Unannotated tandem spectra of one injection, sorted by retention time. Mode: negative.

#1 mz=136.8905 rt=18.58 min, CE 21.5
93.0330 182 / 93.0445 27 / 99.9244 19
136.8906 1000

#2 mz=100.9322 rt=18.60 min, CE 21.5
99.9244 244 / 100.8978 6 / 100.9247 233
100.9322 1000

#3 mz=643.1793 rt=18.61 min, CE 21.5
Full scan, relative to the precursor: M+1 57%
68.9167 780 / 100.9322 219 / 115.9195 491
158.9744 1000 / 503.9859 33

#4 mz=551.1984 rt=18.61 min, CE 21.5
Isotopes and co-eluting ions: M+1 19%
68.9942 91 / 74.0975 22 / 112.9842 1000
143.8578 21 / 192.8661 22 / 282.6986 22
379.6611 22

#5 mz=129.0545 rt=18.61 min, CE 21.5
84.9370 175 / 85.0281 647 / 99.9245 1000
101.0233 231 / 129.0545 190

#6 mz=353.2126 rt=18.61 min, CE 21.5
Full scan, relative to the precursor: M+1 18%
53.0677 26 / 70.9179 125 / 147.9131 25
179.8244 33 / 353.2125 1000

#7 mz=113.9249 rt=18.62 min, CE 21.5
57.0331 12 / 59.0487 10 / 68.9943 430
69.9976 414 / 97.9298 124 / 110.8606 8
113.9249 1000

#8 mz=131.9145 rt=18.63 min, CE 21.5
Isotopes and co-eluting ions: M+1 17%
99.9244 65 / 100.9321 66 / 115.9194 1000

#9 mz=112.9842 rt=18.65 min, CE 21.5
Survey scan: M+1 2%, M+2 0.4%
59.0488 11 / 68.9943 1000 / 112.9842 95

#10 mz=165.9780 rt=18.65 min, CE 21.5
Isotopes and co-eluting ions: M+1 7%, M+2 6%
71.0627 17 / 81.0256 14 / 165.9781 1000

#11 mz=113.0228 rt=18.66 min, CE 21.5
59.0487 14 / 68.9942 1000

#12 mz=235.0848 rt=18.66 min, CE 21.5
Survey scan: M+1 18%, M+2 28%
66.0339 155 / 67.0107 154 / 89.9239 204
90.9320 578 / 102.9323 317 / 103.9186 305
106.9272 341 / 128.9839 311 / 145.0159 1000
146.9587 649 / 173.0106 276 / 176.0242 208
202.9392 453 / 235.0831 202

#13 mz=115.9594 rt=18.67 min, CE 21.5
71.0564 49 / 99.9243 1000 / 115.9615 54

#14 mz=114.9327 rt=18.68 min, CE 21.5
66.0437 8 / 68.9942 180 / 71.0123 11
89.8984 10 / 97.9298 101 / 99.9243 707
114.9327 1000

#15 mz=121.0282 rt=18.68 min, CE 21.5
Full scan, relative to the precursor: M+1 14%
94.0284 61 / 107.0723 30 / 121.0282 1000

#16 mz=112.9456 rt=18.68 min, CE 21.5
59.0487 13 / 68.9942 1000

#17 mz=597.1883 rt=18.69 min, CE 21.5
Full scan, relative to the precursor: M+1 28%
74.9614 43 / 100.9321 164 / 112.9839 112
115.9195 478 / 158.9745 1000 / 347.1113 56
448.9112 43

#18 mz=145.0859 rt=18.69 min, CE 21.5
83.0487 24 / 99.9241 44 / 100.9322 636
101.0596 25 / 101.9326 65 / 115.9194 1000
116.9194 107 / 116.9273 44 / 132.9224 13
145.0860 17

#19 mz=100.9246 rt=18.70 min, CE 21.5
70.0587 108 / 100.9246 1000

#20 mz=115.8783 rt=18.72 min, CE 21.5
70.6855 103 / 99.9244 1000 / 115.8793 55

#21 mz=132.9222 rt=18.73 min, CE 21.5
100.9321 89 / 115.9194 1000 / 116.9195 44
132.9222 172

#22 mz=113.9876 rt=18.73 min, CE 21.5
57.0329 24 / 59.0486 25 / 68.9942 1000
69.9976 915 / 97.9299 278 / 113.9876 176

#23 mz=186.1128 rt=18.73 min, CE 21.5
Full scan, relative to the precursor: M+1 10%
96.1081 33 / 115.9197 50 / 116.9272 33
125.0959 648 / 142.8971 174 / 158.8919 264
163.9511 35 / 186.1127 1000

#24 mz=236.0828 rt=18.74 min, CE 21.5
87.9241 109 / 91.9300 286 / 103.9189 282
107.9248 146 / 109.9402 105 / 135.9926 115
145.9299 189 / 174.0083 325 / 176.0244 738
178.0396 1000 / 183.0913 115 / 190.9271 205
204.9406 108 / 236.0826 292

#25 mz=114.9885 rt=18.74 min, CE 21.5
59.0121 11 / 68.9943 167 / 70.9479 47
71.0122 14 / 97.9299 114 / 99.9243 1000
114.9884 30

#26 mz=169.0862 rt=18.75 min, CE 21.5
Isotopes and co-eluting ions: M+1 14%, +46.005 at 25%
71.0486 60 / 83.0491 48 / 97.0642 79
125.0595 113 / 125.0958 1000 / 137.0029 48
169.0861 454

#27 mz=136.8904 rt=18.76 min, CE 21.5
93.0331 103 / 93.0440 21 / 136.8905 1000

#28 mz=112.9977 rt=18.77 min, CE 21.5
59.0487 11 / 68.9942 1000 / 69.8808 12

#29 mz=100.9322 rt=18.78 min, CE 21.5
99.9244 279 / 100.8980 6 / 100.9246 247
100.9321 1000 / 100.9631 6

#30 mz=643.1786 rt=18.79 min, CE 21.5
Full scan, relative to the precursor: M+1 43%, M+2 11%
52.9787 29 / 100.9322 203 / 115.9193 490
142.1838 26 / 158.9744 1000 / 210.9760 31
234.0695 34 / 235.2050 32 / 236.0448 31
307.8589 34 / 570.7271 33

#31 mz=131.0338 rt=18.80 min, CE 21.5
56.9971 27 / 59.0123 35 / 85.0281 31
85.0643 68 / 87.0435 223 / 98.9377 54
99.9244 246 / 113.9249 1000 / 131.0336 60

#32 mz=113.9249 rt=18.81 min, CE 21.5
52.9913 7 / 59.0486 11 / 68.9943 375
69.9976 369 / 97.9299 129 / 113.9249 1000

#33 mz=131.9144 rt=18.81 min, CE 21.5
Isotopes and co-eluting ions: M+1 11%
99.9243 75 / 100.9322 62 / 115.9194 1000

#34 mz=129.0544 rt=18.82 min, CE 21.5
70.9140 490 / 70.9181 336 / 85.0281 558
99.9244 1000 / 101.0229 272 / 129.0548 228

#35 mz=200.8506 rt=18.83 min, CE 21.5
99.9243 1000 / 156.8941 147 / 158.8923 76

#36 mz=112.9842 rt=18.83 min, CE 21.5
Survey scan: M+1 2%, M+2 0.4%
59.0487 14 / 68.9942 1000 / 112.9842 90

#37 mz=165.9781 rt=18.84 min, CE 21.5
165.8360 41 / 165.9781 1000 / 166.0495 112
166.0874 20

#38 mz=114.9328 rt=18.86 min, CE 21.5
68.9943 126 / 93.0714 8 / 97.9298 117
99.9243 656 / 114.9327 1000

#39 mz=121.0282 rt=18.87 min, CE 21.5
56.9108 31 / 93.0561 31 / 96.0297 30
100.9249 33 / 121.0282 1000

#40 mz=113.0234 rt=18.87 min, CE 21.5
59.0488 14 / 68.9942 1000 / 69.2958 26

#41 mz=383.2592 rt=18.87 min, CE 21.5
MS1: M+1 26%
376.2336 19 / 383.2594 1000

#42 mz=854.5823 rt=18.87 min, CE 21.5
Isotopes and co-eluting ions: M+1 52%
70.0445 174 / 79.0228 19 / 100.9322 193
115.9194 567 / 124.8948 20 / 156.9806 23
158.9744 1000 / 168.1780 20 / 296.6915 22

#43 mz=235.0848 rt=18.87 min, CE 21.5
87.9235 183 / 90.9320 627 / 102.9321 313
106.9270 286 / 112.0317 172 / 128.9843 265
145.0157 1000 / 146.9587 599 / 159.8835 189
173.0107 336 / 176.0246 263 / 178.0396 361
199.8495 281 / 202.9392 430

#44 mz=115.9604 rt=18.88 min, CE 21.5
70.5216 108 / 99.9243 1000 / 115.9587 48

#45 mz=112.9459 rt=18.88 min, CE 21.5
59.0487 13 / 68.9942 1000

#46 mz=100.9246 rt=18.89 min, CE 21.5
70.0580 86 / 83.9295 20 / 100.9246 1000

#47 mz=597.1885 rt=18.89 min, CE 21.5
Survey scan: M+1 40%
76.9215 34 / 77.9504 34 / 81.8808 29
100.9260 29 / 100.9320 151 / 112.9842 122
113.1084 30 / 115.9193 469 / 158.9745 1000
336.0540 36 / 422.4870 32

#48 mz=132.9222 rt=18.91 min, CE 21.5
100.9323 109 / 115.9194 1000 / 116.9195 41
132.9222 187

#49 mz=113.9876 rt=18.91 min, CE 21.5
57.0332 18 / 59.0487 35 / 68.9942 1000
69.9976 836 / 70.0280 19 / 70.8816 102
97.9299 338 / 113.9876 179

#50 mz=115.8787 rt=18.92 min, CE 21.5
70.1969 158 / 99.9243 1000 / 115.8772 53

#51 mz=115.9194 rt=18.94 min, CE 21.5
99.9243 119 / 115.9194 1000

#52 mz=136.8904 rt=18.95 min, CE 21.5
93.0332 101 / 99.9245 16 / 136.8905 1000

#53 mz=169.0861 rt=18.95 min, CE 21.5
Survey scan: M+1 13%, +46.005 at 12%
57.9944 49 / 71.0488 90 / 97.0277 54
97.0647 120 / 125.0596 138 / 125.0958 1000
169.0861 419

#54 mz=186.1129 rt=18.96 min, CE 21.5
70.0343 293 / 70.0385 77 / 74.1057 30
115.9194 54 / 125.0960 618 / 141.9032 41
142.8970 169 / 158.8315 32 / 158.8923 266
186.1127 1000

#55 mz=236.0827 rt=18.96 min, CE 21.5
91.9301 188 / 103.9188 196 / 110.9703 66
145.9299 96 / 151.1172 67 / 174.0084 170
176.0245 617 / 178.0400 1000 / 203.9403 81
204.9385 93 / 236.0840 183

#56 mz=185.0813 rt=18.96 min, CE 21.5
71.0555 99 / 71.0603 173 / 71.0637 121
71.0671 61 / 99.9244 85 / 123.0807 83
125.0958 141 / 138.8891 58 / 139.8884 54
140.8986 639 / 141.0912 533 / 156.8938 1000
185.0807 456

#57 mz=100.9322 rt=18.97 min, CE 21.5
83.9293 5 / 100.9321 1000

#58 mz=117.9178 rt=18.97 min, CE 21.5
99.9244 1000 / 100.9245 151 / 101.9227 49
101.9285 13 / 117.9179 408

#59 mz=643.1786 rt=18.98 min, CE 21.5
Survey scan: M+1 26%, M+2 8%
100.9324 148 / 115.9194 500 / 158.9743 1000
317.1489 34

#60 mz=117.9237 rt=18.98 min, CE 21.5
69.9821 9 / 69.9862 26 / 99.9243 622
100.9244 100 / 101.9227 27 / 101.9286 7
117.9273 1000

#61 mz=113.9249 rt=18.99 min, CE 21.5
59.0487 14 / 68.9942 405 / 69.9976 361
97.9298 115 / 113.9249 1000

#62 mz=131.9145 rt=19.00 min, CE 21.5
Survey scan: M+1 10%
70.1438 47 / 99.9244 76 / 100.9322 67
115.9194 1000

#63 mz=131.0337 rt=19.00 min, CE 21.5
85.0645 93 / 87.0438 275 / 98.9376 58
99.9243 264 / 113.9249 1000 / 131.0342 105

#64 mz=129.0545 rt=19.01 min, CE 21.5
65.0493 179 / 84.9371 254 / 85.0279 819
99.9245 1000 / 101.0232 324

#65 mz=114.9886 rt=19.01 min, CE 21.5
68.9942 142 / 70.9190 37 / 97.9300 139
99.9243 1000

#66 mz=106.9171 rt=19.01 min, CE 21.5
53.9544 173 / 65.9969 541 / 71.0549 411
71.0595 585 / 71.0628 426 / 89.9242 284
90.9221 285 / 106.9175 1000

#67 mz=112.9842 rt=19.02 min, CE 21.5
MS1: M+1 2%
59.0487 15 / 68.9942 1000 / 112.9842 98

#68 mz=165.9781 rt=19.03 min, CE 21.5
62.9890 14 / 127.0997 15 / 165.9780 1000

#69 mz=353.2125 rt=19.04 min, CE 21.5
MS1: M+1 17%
53.9955 28 / 134.8725 33 / 204.0416 31
218.7928 31 / 353.2124 1000

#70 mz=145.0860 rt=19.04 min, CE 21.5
71.0553 18 / 71.0600 29 / 71.0634 22
71.0665 10 / 83.0486 33 / 99.0795 12
99.9245 55 / 100.9322 688 / 101.0594 27
101.9324 81 / 115.9193 1000 / 116.9193 104
116.9273 40

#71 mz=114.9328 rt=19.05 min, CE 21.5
68.9735 8 / 68.9943 130 / 97.9299 112
99.9244 625 / 114.9327 1000

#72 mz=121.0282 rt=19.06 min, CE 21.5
73.9117 28 / 94.0283 37 / 100.9248 26
121.0282 1000

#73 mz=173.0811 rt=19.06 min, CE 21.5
51.0563 42 / 59.0124 114 / 80.9137 44
99.9241 142 / 100.9323 63 / 111.0802 578
115.9191 140 / 116.9270 148 / 125.9276 59
127.1108 51 / 129.0904 73 / 129.8777 166
157.0935 46 / 173.0811 1000

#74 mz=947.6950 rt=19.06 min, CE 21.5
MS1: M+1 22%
70.9171 104 / 80.0380 23 / 81.0607 53
178.0746 26 / 187.9992 22 / 269.2486 100
270.2525 47 / 279.2332 373 / 280.2362 174
466.2927 61 / 467.2975 29 / 728.5234 378
729.5274 1000 / 805.9334 25

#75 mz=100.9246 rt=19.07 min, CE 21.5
70.0559 29 / 70.0600 64 / 100.9246 1000

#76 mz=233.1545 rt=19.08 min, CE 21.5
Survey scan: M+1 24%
83.0486 15 / 188.9414 10 / 200.9396 16
201.9401 13 / 220.9194 8 / 231.0492 8
233.1540 1000

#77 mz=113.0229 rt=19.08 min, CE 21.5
59.0488 13 / 68.9942 1000

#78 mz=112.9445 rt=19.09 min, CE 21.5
59.0488 14 / 68.9943 1000

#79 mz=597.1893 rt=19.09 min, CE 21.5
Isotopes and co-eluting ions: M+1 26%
70.0423 241 / 70.0465 176 / 96.9345 39
100.9322 168 / 112.9842 187 / 115.9193 486
158.9745 1000

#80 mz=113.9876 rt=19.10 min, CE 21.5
57.0332 24 / 59.0486 39 / 68.0340 18
68.9943 1000 / 69.9976 878 / 70.8791 34
70.8834 65 / 74.8732 14 / 97.9299 303
113.9875 166

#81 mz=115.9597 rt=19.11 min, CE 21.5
70.8827 96 / 99.9244 1000

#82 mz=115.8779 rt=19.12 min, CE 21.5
99.9244 1000

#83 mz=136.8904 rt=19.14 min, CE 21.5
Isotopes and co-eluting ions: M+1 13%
93.0331 103 / 93.0445 21 / 108.0201 13
136.8905 1000

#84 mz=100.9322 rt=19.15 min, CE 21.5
99.9244 244 / 100.9247 231 / 100.9322 1000
100.9655 7

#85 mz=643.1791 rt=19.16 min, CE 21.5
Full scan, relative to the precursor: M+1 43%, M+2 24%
70.0912 133 / 70.0956 108 / 100.9322 216
115.9193 535 / 131.8609 24 / 158.9745 1000
167.9435 28 / 195.0669 31 / 459.1236 30
606.4747 24

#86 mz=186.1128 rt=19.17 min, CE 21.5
52.9856 30 / 70.0345 283 / 99.9246 33
113.0580 30 / 115.9185 33 / 125.0959 591
139.8884 31 / 141.9040 43 / 142.8974 149
158.8920 242 / 168.9216 33 / 186.1127 1000

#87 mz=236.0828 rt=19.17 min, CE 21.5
91.9297 207 / 103.9187 309 / 127.8313 82
174.0085 229 / 176.0242 985 / 178.0402 1000
203.9403 94 / 204.9406 141 / 236.0823 222

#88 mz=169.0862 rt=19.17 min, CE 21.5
71.0486 56 / 97.0644 96 / 107.0485 52
125.0597 128 / 125.0959 1000 / 126.1284 48
169.0859 502

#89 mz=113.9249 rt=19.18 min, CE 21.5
52.0442 7 / 57.0329 10 / 59.0485 7
68.9943 355 / 69.9976 310 / 97.9299 129
113.9249 1000

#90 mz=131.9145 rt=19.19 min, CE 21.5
99.9243 66 / 100.9322 55 / 115.9194 1000

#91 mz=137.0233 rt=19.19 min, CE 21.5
52.9465 89 / 93.0331 1000 / 93.0442 125
108.0200 188 / 137.0232 957

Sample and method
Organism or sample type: Solanum lycopersicum
Mass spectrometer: Thermo Q Exactive Plus Orbitrap
Run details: method: C30 reversed phase, negative mode; treatment: control (no waterlogging); extract: isopropanol/chloroform/methanol lipid extraction; strain: Moneymaker; material: roots; chromatography: Reversed phase; Thermo Accucore C30 (150 x 2.1mm,2.6um)
Project: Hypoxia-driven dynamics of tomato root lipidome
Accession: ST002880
